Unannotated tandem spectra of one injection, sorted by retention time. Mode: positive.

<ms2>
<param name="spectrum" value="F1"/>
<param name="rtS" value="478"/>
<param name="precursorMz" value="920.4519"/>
<mass>135.006 158.961 198.107 267.129 275.121 300.121 304.182 330.148 367.183 386.250 392.861 435.249 453.950 469.506 485.232 547.203 562.022 602.389 637.190 656.733 671.828 673.412 675.314 724.302 725.298 729.374 747.315 760.494 769.323 771.322 789.990 833.201 873.509 892.788 906.517 917.547</mass>
<rel>98 59 64 71 69 67 82 62 69 69 59 74 93 69 74 79 69 64 84 74 74 75 77 100 61 59 62 67 71 77 64 59 72 59 69 72</rel>
</ms2>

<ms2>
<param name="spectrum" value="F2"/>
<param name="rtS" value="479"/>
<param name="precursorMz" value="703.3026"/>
<mass>153.104 178.096 226.097 267.015 284.186 287.973 293.210 318.241 327.167 350.230 353.156 368.226 377.191 418.877 430.911 434.767 449.184 460.297 501.137 503.331 505.190 525.414 534.199 548.200 593.227 595.220 596.177 597.680 606.787 617.828 624.499 657.595 687.359 699.407 701.345 701.404</mass>
<rel>45 48 45 42 41 37 48 36 36 37 40 41 75 37 65 37 100 43 42 47 42 53 37 48 41 42 50 42 43 42 36 44 37 41 51 48</rel>
</ms2>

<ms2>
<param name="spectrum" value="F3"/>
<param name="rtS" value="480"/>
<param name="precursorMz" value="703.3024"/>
<mass>128.950 161.131 186.061 211.062 218.928 296.896 316.221 361.970 362.927 374.256 377.182 392.136 401.204 409.095 415.070 415.098 430.910 431.912 480.383 513.202 534.734 550.023 566.885 568.343 573.196 574.217 581.320 593.221 633.293 674.244 681.831 687.466 692.881 700.353 700.977 701.360</mass>
<rel>45 36 43 38 40 37 42 36 71 40 64 47 36 37 36 36 100 41 42 42 46 39 51 38 87 42 38 49 42 45 50 42 46 53 44 42</rel>
</ms2>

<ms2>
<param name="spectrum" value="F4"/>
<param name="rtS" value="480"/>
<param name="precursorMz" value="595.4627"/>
<mass>101.003 146.061 147.102 160.984 252.921 300.269 325.956 357.143 362.379 380.173 412.350 427.285 466.703 480.283 492.895 519.243 529.057 529.276 531.380 535.420 539.253 548.344 553.056 569.311 571.350 577.029 593.405</mass>
<rel>45 25 27 22 20 23 22 26 22 27 22 22 29 24 31 24 24 23 22 35 16 24 27 24 26 24 100</rel>
</ms2>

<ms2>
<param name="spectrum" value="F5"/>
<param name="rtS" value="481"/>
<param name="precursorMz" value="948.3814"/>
<mass>109.066 158.966 210.118 286.948 356.914 362.921 497.341 505.088 514.768 528.256 576.196 626.292 665.155 733.297 747.327 762.467 778.257 780.262 795.451 813.775 818.605 846.542 847.377 848.341 849.344 850.345 851.244 871.705 886.408 887.409 888.424 890.703 900.936 918.395 930.401 931.440</mass>
<rel>54 48 46 45 44 41 41 41 56 42 42 48 46 42 98 41 60 56 42 52 44 46 65 100 58 69 43 51 64 52 65 43 45 77 93 49</rel>
</ms2>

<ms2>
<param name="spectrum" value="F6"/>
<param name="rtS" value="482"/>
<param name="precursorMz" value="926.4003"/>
<mass>163.148 226.133 239.037 359.161 409.200 453.150 503.185 504.194 507.260 508.215 553.223 607.240 651.307 652.308 657.291 707.338 724.249 725.366 757.287 794.328 795.339 796.361 832.404 848.429 858.398 865.443 876.405 877.400 894.406 895.421 908.430 909.435 910.426 922.013 922.995 923.657</mass>
<rel>40 42 61 45 54 52 100 41 62 42 55 44 62 48 70 46 48 39 54 55 38 67 61 42 50 44 75 55 47 49 72 77 45 98 79 44</rel>
</ms2>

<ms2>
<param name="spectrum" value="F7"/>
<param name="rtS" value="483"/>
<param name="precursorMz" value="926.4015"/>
<mass>239.033 359.159 377.171 409.198 410.200 421.112 502.885 503.197 521.205 538.159 553.232 619.283 657.293 663.342 675.315 707.340 708.331 724.254 756.277 794.322 795.334 796.333 826.352 864.433 876.405 877.407 880.453 881.449 894.417 908.432 909.426 910.437 911.419 922.008 923.015 923.539</mass>
<rel>64 57 86 72 46 29 28 46 37 29 52 31 35 54 29 76 54 34 68 81 55 35 33 29 70 46 72 38 48 100 60 42 29 61 32 30</rel>
</ms2>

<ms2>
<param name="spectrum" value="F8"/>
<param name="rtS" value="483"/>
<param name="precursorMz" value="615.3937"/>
<mass>133.103 160.077 165.093 179.144 203.057 251.168 282.211 301.122 309.082 312.170 336.050 347.102 369.222 416.271 432.861 466.239 495.323 496.285 499.366 510.375 517.118 530.302 530.765 548.484 573.354 578.378 584.852 597.393 600.457 612.409 612.464 612.511 613.285 613.335 613.416</mass>
<rel>56 43 60 41 100 57 44 43 47 49 55 56 39 48 43 40 39 42 38 38 39 41 49 39 42 59 58 44 46 40 45 45 38 54 83</rel>
</ms2>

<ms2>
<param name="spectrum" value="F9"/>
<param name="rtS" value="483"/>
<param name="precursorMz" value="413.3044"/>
<mass>135.001 158.101 165.019 225.015 269.261 274.976 275.270 281.843 306.240 351.259 352.284 354.279 365.309 377.246 381.338 391.206 394.381 411.255 411.349</mass>
<rel>48 37 45 36 39 36 47 36 44 49 39 49 40 44 56 34 41 54 100</rel>
</ms2>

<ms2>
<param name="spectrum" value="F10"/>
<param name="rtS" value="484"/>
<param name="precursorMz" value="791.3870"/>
<mass>139.033 141.030 149.093 191.070 226.951 259.855 287.207 304.148 308.169 324.879 342.211 343.176 369.896 373.898 388.236 391.195 401.292 430.199 441.248 472.898 476.331 485.206 498.304 508.834 539.873 596.533 604.761 615.410 755.449 756.237 773.541 784.226 787.853 788.322 789.116 789.507</mass>
<rel>53 68 64 57 66 59 55 66 51 53 61 70 66 59 54 57 55 76 57 54 57 51 65 54 68 55 66 53 54 70 64 54 77 54 53 100</rel>
</ms2>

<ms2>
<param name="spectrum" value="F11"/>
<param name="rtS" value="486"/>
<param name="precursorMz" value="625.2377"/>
<mass>321.152 421.243 449.213 451.214 452.220 453.215 465.229 466.230 476.252 478.200 479.240 492.255 493.256 494.261 503.237 504.246 505.236 506.225 521.253 522.261 523.237 524.242 526.251 534.223 537.248 538.254 539.261 547.233 548.235 565.244 566.245 579.256 581.271 608.247 623.250 623.384</mass>
<rel>17 23 16 82 20 22 29 58 22 16 18 18 66 46 36 19 21 16 75 17 28 20 23 24 20 100 70 23 15 56 24 19 16 23 22 17</rel>
</ms2>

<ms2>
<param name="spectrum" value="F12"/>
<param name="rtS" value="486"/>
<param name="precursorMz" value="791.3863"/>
<mass>133.103 133.986 175.952 195.146 202.090 203.127 215.144 259.057 259.211 262.260 281.148 289.248 291.051 302.145 353.183 370.849 375.327 388.240 408.230 409.192 415.808 430.917 431.285 456.315 458.882 467.374 497.309 617.418 661.976 709.581 773.363 773.446 773.568 776.521 788.484 789.406</mass>
<rel>54 59 57 82 62 53 62 70 64 50 51 96 57 58 54 59 59 50 54 76 53 53 72 53 54 58 69 100 69 53 76 51 53 68 66 59</rel>
</ms2>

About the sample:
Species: Cyanobacteria
MS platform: maXis
Study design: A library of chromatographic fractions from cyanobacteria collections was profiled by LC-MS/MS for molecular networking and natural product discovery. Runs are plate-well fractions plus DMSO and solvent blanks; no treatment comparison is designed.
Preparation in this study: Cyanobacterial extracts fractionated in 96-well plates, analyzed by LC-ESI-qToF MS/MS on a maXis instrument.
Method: LC-ESI-qToF MS/MS, maXis
Project: Cyanobacteria
